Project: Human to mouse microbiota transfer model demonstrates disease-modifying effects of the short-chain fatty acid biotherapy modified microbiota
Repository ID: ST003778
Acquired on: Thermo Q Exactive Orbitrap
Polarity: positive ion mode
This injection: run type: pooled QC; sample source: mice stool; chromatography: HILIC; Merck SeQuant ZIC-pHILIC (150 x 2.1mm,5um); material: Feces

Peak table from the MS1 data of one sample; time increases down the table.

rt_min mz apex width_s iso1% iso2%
21.93 234.134 4.2e6 35 - -
21.93 139.018 3.5e6 468 - -
21.96 189.135 3.1e6 22 11 -
22.00 345.147 2.1e6 17 20 -
22.00 135.092 1.7e6 39 - -
22.00 327.137 1.1e6 17 19 -
22.00 162.930 1.0e6 62 - -
22.01 303.082 1.2e6 17 - -
22.03 422.128 1.5e6 19 - -
22.09 439.193 3.7e6 13 21 -
22.09 379.172 1.9e6 20 25 -
22.09 271.129 1.4e6 31 - -
22.11 337.172 3.2e6 13 18 -
22.11 275.172 3.1e6 16 11 -
22.11 215.151 1.2e6 15 - -
22.14 247.129 1.4e6 28 - -
22.17 304.150 1.3e6 66 - -
22.19 169.095 4.9e6 16 - -
22.19 129.103 3.2e6 17 - -
22.19 191.103 2.6e6 15 7 -
22.19 358.201 2.5e6 15 - -
22.19 191.077 1.2e6 16 - -
22.22 155.127 2.7e6 14 - -
22.22 226.087 1.6e6 15 - -
22.22 148.110 1.1e6 13 - -
22.31 241.119 1.6e6 30 - -
22.38 201.124 1.4e6 33 - -
22.55 204.135 3.7e6 46 9 -
22.84 165.103 1.5e6 44 - -
22.86 90.092 1.5e6 12 - -
22.92 97.992 4.0e6 13 - -
22.94 292.151 4.3e6 57 12 -
23.07 90.092 2.9e6 13 5 -
23.07 235.108 1.5e6 47 - -
23.12 250.129 3.4e6 43 - -
23.12 90.092 2.8e6 13 5 -
23.37 146.129 1.4e6 52 - -
23.39 175.104 2.9e6 23 - -
23.40 175.149 1.0e6 23 - -
23.42 175.107 3.0e6 22 - -
23.45 175.145 2.8e6 19 6 -
23.47 219.109 3.1e6 21 - -
23.47 175.135 2.9e6 18 - -
23.48 197.101 1.5e6 21 - -
23.50 176.116 4.1e6 24 - -
23.50 130.098 1.3e6 22 - -
23.50 349.231 1.0e6 13 18 -
23.51 97.992 4.9e6 249 - -
23.51 386.207 3.4e6 21 16 -
23.51 232.130 2.3e6 60 - -
23.51 174.124 1.7e6 37 - -
23.51 158.093 1.5e6 21 8 -
23.51 116.071 1.4e6 27 - -
23.96 124.059 1.2e6 42 - -
24.03 133.117 1.6e6 28 - -
24.04 256.102 5.6e6 44 13 -
24.09 218.114 4.3e6 56 9 -
24.09 258.157 1.2e6 51 16 -
24.11 215.094 1.1e6 88 - -
24.49 228.146 1.2e6 67 - -
24.67 202.119 1.8e6 77 - -
25.36 161.092 1.5e6 31 5 -
25.49 244.141 1.8e6 75 10 -
25.81 137.071 2.7e6 55 - -
26.59 172.109 1.3e6 87 - -
26.92 214.130 1.4e6 37 - -
27.07 234.078 4.0e6 119 - -
27.10 317.173 3.1e6 7 17 2
27.10 165.055 2.8e6 10 9 -
27.10 312.218 1.4e6 9 16 -
27.12 183.066 2.3e6 10 10 -
27.12 161.097 2.2e6 11 13 -
27.12 221.118 1.5e6 10 13 -
27.12 294.207 1.4e6 10 20 -
27.12 277.180 1.3e6 9 24 -
27.12 104.071 1.3e6 19 - -
27.13 196.955 2.0e6 8 - -
27.13 296.223 1.4e6 8 19 -
27.13 203.107 1.1e6 10 15 -
27.15 102.092 2.0e6 13 7 -
27.15 274.932 1.2e6 8 - -
27.16 171.113 2.7e6 213 - -
27.29 194.118 2.1e6 32 - -
27.32 349.265 1.1e6 24 - -
27.35 340.328 1.0e6 6 - -
27.36 194.085 1.0e6 23 - -
27.38 304.249 1.2e6 19 - -
27.39 498.343 1.4e6 22 - -
27.41 199.170 1.2e6 21 - -
27.42 144.139 4.0e6 17 9 -
27.42 279.159 3.3e6 22 - -
27.42 177.055 3.2e6 23 15 -
27.42 238.144 1.4e6 25 - -
27.44 149.024 4.2e6 31 - -
27.44 278.213 3.8e6 20 19 -
27.44 223.097 3.4e6 27 - -
27.44 360.181 3.0e6 21 22 -
27.44 383.218 3.0e6 29 - -
27.44 234.186 1.5e6 30 - -
27.44 275.176 1.1e6 27 - -
27.44 100.076 1.0e6 51 - -
27.46 343.154 2.1e6 23 27 -
27.46 220.134 1.8e6 24 - -
27.46 238.181 1.5e6 22 - -
27.46 253.192 1.4e6 18 - -
27.46 243.207 1.2e6 22 - -
27.46 254.175 1.1e6 23 - -
27.47 158.154 5.1e6 19 12 -
27.47 234.134 1.1e6 54 - -
27.47 155.118 1.1e6 23 - -
27.47 295.238 1.1e6 18 - -
27.49 222.149 3.0e6 23 20 -
27.49 272.259 1.1e6 26 - -
27.49 256.155 1.1e6 27 - -
27.50 400.245 4.5e6 37 23 -
27.50 172.134 2.9e6 51 - -
27.50 172.170 2.6e6 19 14 -
27.50 462.351 1.5e6 11 - -
27.50 365.207 1.2e6 23 - -
27.52 228.196 4.1e6 28 - -
27.52 114.092 1.8e6 27 - -
27.52 123.056 1.4e6 33 - -
27.52 343.295 1.1e6 14 - -
27.53 475.326 2.5e6 26 - -
27.53 217.108 1.8e6 64 - -
27.53 316.189 1.5e6 20 - -
27.53 702.496 1.4e6 18 - -
27.53 192.139 1.3e6 22 - -
27.55 497.338 4.0e6 28 - -
27.55 351.752 2.4e6 55 31 -
27.55 228.232 1.8e6 18 - -
27.55 393.312 1.4e6 17 - -
27.55 207.160 1.1e6 30 - -
27.56 209.165 1.5e6 29 - -
27.58 701.494 3.0e6 54 - -
27.58 453.410 1.6e6 61 - -
27.58 453.397 1.1e6 63 - -
27.59 340.303 2.3e6 61 - -
27.59 340.316 1.4e6 29 - -
27.62 229.182 1.2e6 27 - -
27.65 351.251 4.9e6 56 - -
27.65 225.197 2.8e6 20 15 -
27.65 405.199 1.1e6 25 - -
27.67 340.217 2.9e6 55 38 -
27.67 340.327 2.4e6 15 - -
27.67 453.292 1.3e6 30 - -
27.68 85.064 1.2e6 53 - -
27.70 340.226 2.3e6 54 - -
27.72 180.102 1.3e6 20 - -
27.73 340.192 1.5e6 24 40 -
27.76 331.756 1.3e6 49 - -
27.82 198.005 1.3e6 15 - -
27.90 340.329 1.6e6 4 37 -
27.96 340.316 1.3e6 10 43 -
28.01 227.678 2.9e6 55 - -
28.05 340.181 1.1e6 23 - -
28.05 340.327 1.1e6 9 38 -
28.10 331.254 3.1e6 62 - -
28.10 277.230 1.8e6 76 27 -
28.15 276.728 5.2e6 82 9 -
28.27 340.204 1.0e6 23 - -
28.42 112.087 1.6e6 108 - -
29.29 151.033 1.6e6 22 - -
